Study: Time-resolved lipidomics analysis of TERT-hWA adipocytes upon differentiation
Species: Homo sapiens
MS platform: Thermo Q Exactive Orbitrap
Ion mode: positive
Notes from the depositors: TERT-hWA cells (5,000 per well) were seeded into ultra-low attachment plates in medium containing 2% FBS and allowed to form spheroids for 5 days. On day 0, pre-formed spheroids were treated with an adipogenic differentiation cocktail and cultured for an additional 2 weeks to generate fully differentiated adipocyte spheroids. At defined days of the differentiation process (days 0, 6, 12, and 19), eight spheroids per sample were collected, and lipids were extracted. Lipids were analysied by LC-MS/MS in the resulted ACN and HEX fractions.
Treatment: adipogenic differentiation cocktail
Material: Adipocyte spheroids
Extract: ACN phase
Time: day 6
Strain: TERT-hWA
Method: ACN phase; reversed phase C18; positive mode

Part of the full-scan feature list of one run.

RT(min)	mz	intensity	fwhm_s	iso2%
33.00	698.794	2.5e4	19	-
33.00	754.814	2.2e4	19	-
33.00	696.848	1.9e4	22	-
33.00	764.835	1.8e4	16	-
33.00	302.892	1.4e4	71	-
33.00	370.879	1.3e4	11	-
33.00	466.879	1.2e4	16	-
33.00	369.888	1.2e4	22	-
33.00	704.750	1.1e4	14	-
33.00	254.139	1.0e4	33	-
33.05	414.878	4.9e4	30	-
33.05	646.792	4.2e4	22	-
33.05	380.840	3.1e4	33	-
33.05	692.782	1.6e4	25	-
33.05	770.794	1.5e4	22	-
33.05	720.736	1.5e4	22	-
33.05	526.790	1.5e4	16	-
33.05	838.780	1.4e4	11	-
33.05	636.763	1.4e4	30	-
33.05	398.892	1.4e4	24	-
33.05	594.778	1.1e4	11	-
33.05	312.166	1.1e4	68	-
33.09	510.816	8.0e4	30	-
33.09	312.852	2.1e4	57	-
33.09	652.750	1.8e4	22	-
33.09	390.814	1.7e4	38	-
33.09	458.802	1.5e4	22	-
33.09	650.791	1.2e4	27	-
33.09	522.772	1.2e4	22	-
33.09	788.723	1.0e4	16	-
33.09	330.904	1.0e4	22	-
33.09	472.837	9.1e3	25	-
33.14	346.890	5.7e4	41	-
33.14	377.842	1.2e4	44	-
33.14	285.891	1.1e4	60	-
33.14	776.750	1.1e4	46	-
33.18	420.834	2.9e4	33	-
33.18	404.849	1.2e4	30	-
33.18	309.855	1.1e4	36	-
33.18	714.719	1.0e4	22	-
33.18	445.830	1.0e4	22	-
33.18	280.899	1.0e4	38	-
33.18	262.916	9.7e3	30	-
33.18	574.733	9.5e3	27	-
33.18	442.777	8.7e3	22	-
33.23	278.902	6.0e4	63	-
33.23	352.846	3.8e4	55	-
33.23	270.972	2.6e4	63	-
33.23	470.892	1.4e4	77	-
33.23	538.879	1.2e4	30	-
33.23	398.814	1.1e4	14	-
33.28	476.848	1.6e4	63	-
33.28	386.796	1.5e4	65	-
33.28	472.796	1.4e4	49	-
33.28	612.824	1.1e4	41	-
33.28	428.797	1.0e4	87	-
33.28	314.847	1.0e4	30	-
33.28	380.266	8.3e3	52	-
33.28	347.890	8.2e3	25	-
33.28	652.688	7.8e3	11	-
33.32	330.864	3.2e4	49	-
33.32	258.930	1.2e4	63	-
33.32	408.861	1.0e4	25	-
33.37	646.730	1.2e4	68	-
33.37	351.855	1.0e4	71	-
33.37	688.683	9.0e3	47	-
33.41	334.916	1.3e4	79	-
33.41	550.788	1.1e4	96	-
33.46	404.808	1.0e4	44	-
33.46	618.777	9.3e3	38	-
33.50	402.904	1.9e4	74	-
33.50	482.804	1.1e4	30	-
33.50	442.884	9.9e3	22	-
33.50	257.175	8.5e3	14	-
33.55	622.739	1.3e4	79	-
33.55	381.899	8.3e3	22	-
33.59	348.837	8.3e3	38	-
33.59	420.902	7.9e3	19	-
33.64	638.703	1.1e4	77	-
33.64	283.868	1.0e4	71	-
33.64	372.239	9.5e3	63	-
33.64	491.812	8.5e3	33	-
33.64	376.271	7.5e3	33	-
33.64	480.842	7.4e3	19	-
33.68	634.758	1.2e4	66	-
33.68	358.223	1.1e4	90	-
33.68	704.650	1.1e4	44	-
33.68	282.171	1.0e4	30	-
33.68	338.218	1.0e4	22	-
33.68	526.767	9.2e3	57	-
33.73	660.684	1.2e4	57	-
33.73	376.821	1.1e4	52	-
33.77	556.708	1.3e4	52	-
33.77	360.906	1.3e4	79	-
33.77	416.908	1.2e4	85	-
33.77	526.729	1.1e4	60	-
33.77	624.733	1.1e4	66	-
33.77	260.002	1.0e4	63	-
33.77	354.936	9.8e3	33	-
33.77	342.870	8.2e3	27	-
33.77	714.720	8.2e3	25	-
33.77	271.154	7.6e3	16	-
33.82	338.255	1.1e4	68	-
33.82	316.003	9.0e3	19	-
33.82	368.265	9.0e3	52	-
33.87	696.789	1.1e4	85	-
33.87	296.875	1.1e4	19	-
33.87	389.947	9.2e3	22	-
33.87	302.160	9.1e3	52	-
33.91	433.820	1.2e4	85	-
33.91	356.850	1.1e4	71	-
33.96	498.783	1.5e4	65	-
33.96	292.943	1.3e4	71	-
33.96	251.001	1.0e4	71	-
33.96	374.219	8.6e3	33	-
34.00	446.766	1.1e4	68	-
34.00	342.964	1.1e4	60	-
34.00	464.287	9.5e3	85	-
34.00	306.265	8.9e3	25	-
34.05	582.743	1.2e4	79	-
34.05	578.690	1.1e4	44	-
34.05	304.301	1.1e4	19	-
34.05	568.715	1.1e4	57	-
34.05	428.778	1.0e4	49	-
34.05	702.745	8.4e3	46	-
34.09	282.906	1.2e4	68	-
34.09	490.810	9.6e3	46	-
34.09	313.237	8.5e3	22	-
34.14	636.705	1.1e4	57	-
34.14	400.168	1.1e4	41	-
34.14	282.192	1.1e4	76	-
34.14	352.249	1.0e4	11	-
34.14	368.265	9.8e3	27	-
34.14	388.235	9.1e3	68	-
34.14	324.202	8.5e3	30	-
34.14	330.020	8.2e3	35	-
34.14	357.914	8.1e3	27	-
34.18	370.819	1.1e4	71	-
34.18	455.803	1.1e4	22	-
34.18	338.218	9.8e3	33	-
34.23	726.632	1.2e4	77	-
34.23	362.255	1.1e4	87	-
34.23	334.260	1.0e4	30	-
34.23	296.875	9.1e3	24	-
34.27	274.238	1.1e4	79	-
34.27	453.801	1.1e4	44	-
34.27	504.746	1.0e4	46	-
34.27	396.870	7.6e3	27	-
34.32	315.909	1.1e4	66	-
34.32	600.673	1.0e4	82	-
34.32	482.797	9.7e3	44	-
34.37	311.222	1.1e4	30	-
34.37	511.780	1.0e4	63	-
34.41	656.747	9.7e3	33	-
34.41	265.144	9.4e3	57	-
34.41	311.185	9.3e3	36	-
34.46	369.312	9.0e3	44	-
34.46	385.813	8.9e3	68	-
34.50	388.343	9.1e3	19	-
34.50	776.749	8.7e3	36	-
34.59	271.191	1.0e4	74	-
34.64	302.922	9.0e3	24	-
34.64	370.808	8.4e3	22	-
34.69	387.156	9.4e3	33	-
